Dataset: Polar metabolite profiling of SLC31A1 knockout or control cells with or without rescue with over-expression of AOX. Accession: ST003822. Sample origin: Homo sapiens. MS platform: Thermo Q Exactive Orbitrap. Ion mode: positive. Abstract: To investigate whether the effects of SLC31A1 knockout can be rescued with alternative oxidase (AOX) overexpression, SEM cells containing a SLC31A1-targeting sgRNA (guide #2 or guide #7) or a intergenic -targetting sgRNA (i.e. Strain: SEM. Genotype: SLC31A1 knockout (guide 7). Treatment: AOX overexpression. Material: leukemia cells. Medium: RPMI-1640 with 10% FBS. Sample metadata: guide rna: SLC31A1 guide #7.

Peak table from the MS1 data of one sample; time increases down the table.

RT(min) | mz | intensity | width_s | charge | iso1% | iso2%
11.09 | 744.079 | 5.6e4 | 11 | - | - | -
11.09 | 355.097 | 4.3e4 | 20 | - | - | -
11.09 | 137.023 | 4.1e4 | 11 | - | - | -
11.09 | 172.061 | 3.7e4 | 17 | - | - | -
11.09 | 253.034 | 3.6e4 | 9 | - | - | -
11.09 | 382.096 | 3.3e4 | 40 | - | - | -
11.12 | 299.037 | 6.4e4 | 55 | - | - | -
11.12 | 492.062 | 5.3e4 | 11 | - | - | -
11.12 | 158.045 | 3.6e4 | 9 | - | - | -
11.12 | 360.092 | 2.6e4 | 17 | - | - | -
11.14 | 181.009 | 1.7e5 | 43 | - | - | -
11.14 | 252.993 | 1.6e5 | 47 | - | - | -
11.14 | 381.102 | 8.6e4 | 78 | - | - | -
11.14 | 265.055 | 8.3e4 | 12 | - | - | -
11.14 | 505.068 | 5.8e4 | 15 | - | - | -
11.14 | 287.087 | 5.0e4 | 9 | - | - | -
11.14 | 549.108 | 3.5e4 | 20 | - | - | -
11.14 | 136.039 | 3.4e4 | 12 | - | - | -
11.14 | 482.996 | 3.2e4 | 8 | - | - | -
11.17 | 532.132 | 3.8e4 | 18 | - | - | -
11.17 | 404.080 | 3.5e4 | 20 | - | - | -
11.17 | 721.502 | 3.2e4 | 28 | - | - | -
11.17 | 130.086 | 3.2e4 | 41 | - | - | -
11.19 | 288.071 | 9.1e4 | 25 | - | - | -
11.19 | 514.120 | 4.9e4 | 15 | - | - | -
11.19 | 171.186 | 4.7e4 | 326 | - | - | -
11.19 | 202.071 | 2.7e4 | 11 | - | - | -
11.22 | 426.006 | 1.9e5 | 15 | - | - | -
11.22 | 112.051 | 8.6e4 | 15 | - | - | -
11.22 | 330.029 | 8.1e4 | 28 | - | - | -
11.22 | 412.107 | 7.8e4 | 50 | - | - | -
11.22 | 460.129 | 6.7e4 | 47 | - | - | -
11.22 | 560.123 | 4.7e4 | 21 | - | - | -
11.22 | 467.020 | 4.4e4 | 8 | - | - | -
11.22 | 482.114 | 3.1e4 | 14 | - | - | -
11.25 | 354.083 | 2.6e5 | 18 | - | - | -
11.25 | 359.038 | 7.6e4 | 18 | - | - | -
11.25 | 418.096 | 7.2e4 | 69 | - | - | -
11.25 | 353.087 | 6.5e4 | 20 | - | - | -
11.25 | 448.119 | 5.1e4 | 18 | - | - | -
11.25 | 542.116 | 4.1e4 | 46 | - | - | -
11.25 | 410.091 | 3.9e4 | 15 | - | - | -
11.25 | 392.062 | 3.7e4 | 17 | - | - | -
11.25 | 496.110 | 3.5e4 | 17 | - | - | -
11.25 | 128.071 | 3.4e4 | 37 | - | - | -
11.25 | 429.087 | 3.1e4 | 8 | - | - | -
11.25 | 428.102 | 2.8e4 | 9 | - | - | -
11.27 | 383.092 | 8.9e4 | 35 | - | - | -
11.27 | 521.113 | 7.3e4 | 73 | - | - | -
11.27 | 705.791 | 5.9e4 | 43 | - | - | -
11.27 | 445.110 | 4.2e4 | 25 | - | - | -
11.27 | 360.053 | 3.3e4 | 21 | - | - | -
11.30 | 618.194 | 1.2e5 | 26 | - | - | -
11.30 | 618.319 | 8.4e4 | 37 | - | - | -
11.30 | 346.087 | 7.5e4 | 18 | - | - | -
11.30 | 175.144 | 6.2e4 | 15 | - | - | -
11.30 | 290.146 | 4.8e4 | 12 | - | - | -
11.30 | 236.124 | 3.8e4 | 11 | - | - | -
11.30 | 648.132 | 3.2e4 | 8 | - | - | -
11.30 | 383.060 | 2.9e4 | 12 | - | - | -
11.32 | 746.095 | 1.3e5 | 14 | - | - | -
11.32 | 291.032 | 7.9e4 | 15 | - | - | -
11.32 | 427.098 | 7.6e4 | 21 | - | - | -
11.32 | 329.048 | 6.1e4 | 38 | - | - | -
11.32 | 303.032 | 5.3e4 | 12 | - | - | -
11.32 | 444.077 | 5.3e4 | 11 | - | - | -
11.32 | 478.087 | 5.2e4 | 41 | - | - | -
11.32 | 352.123 | 4.1e4 | 11 | - | - | -
11.32 | 432.054 | 3.2e4 | 12 | - | - | -
11.35 | 706.077 | 1.5e5 | 25 | - | - | -
11.35 | 645.128 | 1.3e5 | 14 | - | - | -
11.35 | 618.445 | 6.6e4 | 15 | - | - | -
11.35 | 417.064 | 6.0e4 | 138 | - | - | -
11.35 | 988.310 | 5.6e4 | 31 | - | - | -
11.35 | 493.059 | 4.0e4 | 28 | - | - | -
11.35 | 153.066 | 3.5e4 | 44 | - | - | -
11.35 | 512.124 | 3.4e4 | 74 | - | - | -
11.35 | 374.106 | 3.2e4 | 14 | - | - | -
11.35 | 195.088 | 3.0e4 | 26 | - | - | -
11.35 | 386.079 | 3.0e4 | 9 | - | - | -
11.37 | 344.108 | 2.7e5 | 17 | 1 | 15 | -
11.37 | 507.097 | 1.8e5 | 21 | 1 | 21 | -
11.37 | 247.045 | 1.3e5 | 21 | - | - | -
11.37 | 420.084 | 7.5e4 | 63 | - | - | -
11.37 | 458.113 | 7.5e4 | 112 | - | - | -
11.37 | 422.091 | 6.1e4 | 37 | - | - | -
11.37 | 374.091 | 5.9e4 | 23 | - | - | -
11.37 | 425.092 | 4.0e4 | 54 | - | - | -
11.37 | 302.098 | 3.3e4 | 9 | - | - | -
11.37 | 158.081 | 2.7e4 | 9 | - | - | -
11.37 | 445.977 | 2.7e4 | 12 | - | - | -
11.40 | 242.642 | 3.4e5 | 17 | 2 | 22 | -
11.40 | 328.087 | 1.6e5 | 17 | - | - | -
11.40 | 319.076 | 1.3e5 | 21 | - | - | -
11.40 | 706.221 | 1.1e5 | 31 | - | - | -
11.40 | 484.276 | 8.3e4 | 15 | - | - | -
11.40 | 434.092 | 5.4e4 | 116 | - | - | -
11.40 | 207.061 | 5.4e4 | 17 | - | - | -
11.40 | 500.161 | 4.1e4 | 23 | - | - | -
11.40 | 229.034 | 3.9e4 | 11 | - | - | -
11.40 | 462.055 | 3.8e4 | 6 | - | - | -
11.40 | 181.090 | 3.1e4 | 35 | - | - | -
11.42 | 443.051 | 3.5e5 | 11 | 1 | 22 | -
11.42 | 247.056 | 2.4e5 | 15 | - | - | -
11.42 | 358.097 | 2.0e5 | 38 | - | - | -
11.42 | 465.032 | 1.7e5 | 12 | - | - | -
11.42 | 165.051 | 1.5e5 | 17 | - | - | -
11.42 | 706.364 | 1.4e5 | 26 | - | - | -
11.42 | 238.038 | 1.3e5 | 12 | - | - | -
11.42 | 315.067 | 1.1e5 | 14 | - | - | -
11.42 | 705.934 | 1.1e5 | 34 | - | - | -
11.42 | 323.045 | 1.1e5 | 12 | - | - | -
11.42 | 165.068 | 9.8e4 | 17 | - | - | -
11.42 | 486.125 | 7.7e4 | 20 | - | - | -
11.42 | 460.077 | 7.6e4 | 14 | - | - | -
11.42 | 830.589 | 7.6e4 | 21 | - | - | -
11.42 | 200.041 | 7.3e4 | 14 | - | - | -
11.42 | 274.041 | 7.2e4 | 12 | - | - | -
11.42 | 225.072 | 6.0e4 | 17 | - | - | -
11.42 | 286.055 | 5.2e4 | 25 | - | - | -
11.42 | 196.026 | 4.8e4 | 9 | - | - | -
11.42 | 194.030 | 4.7e4 | 12 | - | - | -
11.42 | 988.509 | 4.1e4 | 15 | - | - | -
11.42 | 216.050 | 3.8e4 | 61 | - | - | -
11.42 | 231.061 | 3.5e4 | 8 | - | - | -
11.42 | 233.027 | 3.4e4 | 6 | - | - | -
11.42 | 356.118 | 3.2e4 | 15 | - | - | -
11.42 | 190.119 | 3.2e4 | 21 | - | - | -
11.42 | 375.001 | 3.1e4 | 8 | - | - | -
11.42 | 379.026 | 3.0e4 | 18 | - | - | -
11.42 | 241.067 | 3.0e4 | 9 | - | - | -
11.42 | 168.066 | 2.7e4 | 31 | - | - | -
11.45 | 236.052 | 3.2e5 | 12 | 1 | 14 | 13
11.45 | 617.944 | 1.5e5 | 40 | - | - | -
11.45 | 213.036 | 1.5e5 | 12 | - | - | -
11.45 | 618.069 | 1.2e5 | 51 | - | - | -
11.45 | 254.062 | 9.3e4 | 14 | - | - | -
11.45 | 82.014 | 8.6e4 | 15 | - | - | -
11.45 | 117.114 | 7.0e4 | 18 | - | - | -
11.45 | 197.023 | 7.0e4 | 11 | - | - | -
11.45 | 156.991 | 5.5e4 | 15 | - | - | -
11.45 | 602.156 | 5.4e4 | 54 | - | - | -
11.45 | 988.109 | 5.0e4 | 44 | - | - | -
11.45 | 141.051 | 4.9e4 | 15 | - | - | -
11.45 | 270.002 | 4.9e4 | 11 | - | - | -
11.45 | 823.759 | 4.8e4 | 46 | - | - | -
11.45 | 987.908 | 4.1e4 | 25 | - | - | -
11.45 | 386.128 | 4.0e4 | 31 | - | - | -
11.45 | 310.112 | 3.7e4 | 17 | - | - | -
11.45 | 382.133 | 3.4e4 | 23 | - | - | -
11.45 | 330.990 | 2.6e4 | 6 | - | - | -
11.48 | 249.108 | 2.3e5 | 6 | - | - | -
11.48 | 231.097 | 2.0e5 | 9 | - | - | -
11.48 | 174.998 | 1.1e5 | 23 | - | - | -
11.48 | 255.009 | 8.7e4 | 21 | - | - | -
11.48 | 211.019 | 8.2e4 | 23 | - | - | -
11.48 | 320.108 | 6.2e4 | 35 | - | - | -
11.48 | 289.066 | 5.1e4 | 12 | - | - | -
11.48 | 193.009 | 4.9e4 | 20 | - | - | -
11.48 | 830.338 | 4.5e4 | 29 | - | - | -
11.48 | 372.016 | 4.0e4 | 9 | - | - | -
11.48 | 218.066 | 3.8e4 | 26 | - | - | -
11.48 | 176.092 | 3.8e4 | 396 | - | - | -
11.48 | 206.067 | 3.7e4 | 83 | - | - | -
11.48 | 228.975 | 3.7e4 | 8 | - | - | -
11.48 | 344.990 | 3.0e4 | 8 | - | - | -
11.50 | 207.109 | 4.4e4 | 21 | - | - | -
11.50 | 73.065 | 3.2e4 | 23 | - | - | -
11.50 | 172.061 | 3.1e4 | 12 | - | - | -
11.50 | 179.064 | 3.0e4 | 28 | - | - | -
11.50 | 379.047 | 2.6e4 | 9 | - | - | -
11.53 | 410.072 | 1.9e5 | 40 | - | - | -
11.53 | 409.076 | 5.7e4 | 44 | - | - | -
11.53 | 404.117 | 5.1e4 | 15 | - | - | -
11.53 | 515.101 | 3.7e4 | 87 | - | - | -
11.53 | 152.071 | 3.1e4 | 20 | - | - | -
11.55 | 617.818 | 1.2e5 | 26 | - | - | -
11.55 | 590.088 | 1.1e5 | 12 | - | - | -
11.55 | 388.047 | 9.6e4 | 15 | - | - | -
11.55 | 433.038 | 6.8e4 | 17 | - | - | -
11.55 | 830.755 | 4.2e4 | 18 | - | - | -
11.55 | 207.124 | 3.1e4 | 28 | - | - | -
11.55 | 459.112 | 2.9e4 | 12 | - | - | -
11.55 | 259.093 | 2.7e4 | 9 | - | - | -
11.58 | 180.087 | 3.9e5 | 74 | - | - | -
11.58 | 203.150 | 2.9e5 | 20 | - | - | -
11.58 | 376.086 | 1.9e5 | 18 | - | - | -
11.58 | 248.076 | 1.5e5 | 15 | - | - | -
11.58 | 359.059 | 1.3e5 | 63 | - | - | -
11.58 | 427.086 | 1.2e5 | 20 | - | - | -
11.58 | 495.096 | 1.1e5 | 14 | - | - | -
11.58 | 184.108 | 1.1e5 | 94 | - | - | -
11.58 | 445.096 | 8.3e4 | 70 | - | - | -
11.58 | 465.085 | 3.9e4 | 106 | - | - | -
11.58 | 220.093 | 3.9e4 | 9 | - | - | -
11.58 | 467.114 | 3.6e4 | 18 | - | - | -
11.58 | 510.145 | 3.5e4 | 54 | - | - | -
11.58 | 491.102 | 2.6e4 | 11 | - | - | -
11.60 | 454.096 | 3.0e5 | 12 | 1 | 42 | -
11.60 | 613.155 | 2.7e5 | 17 | 1 | 25 | 11
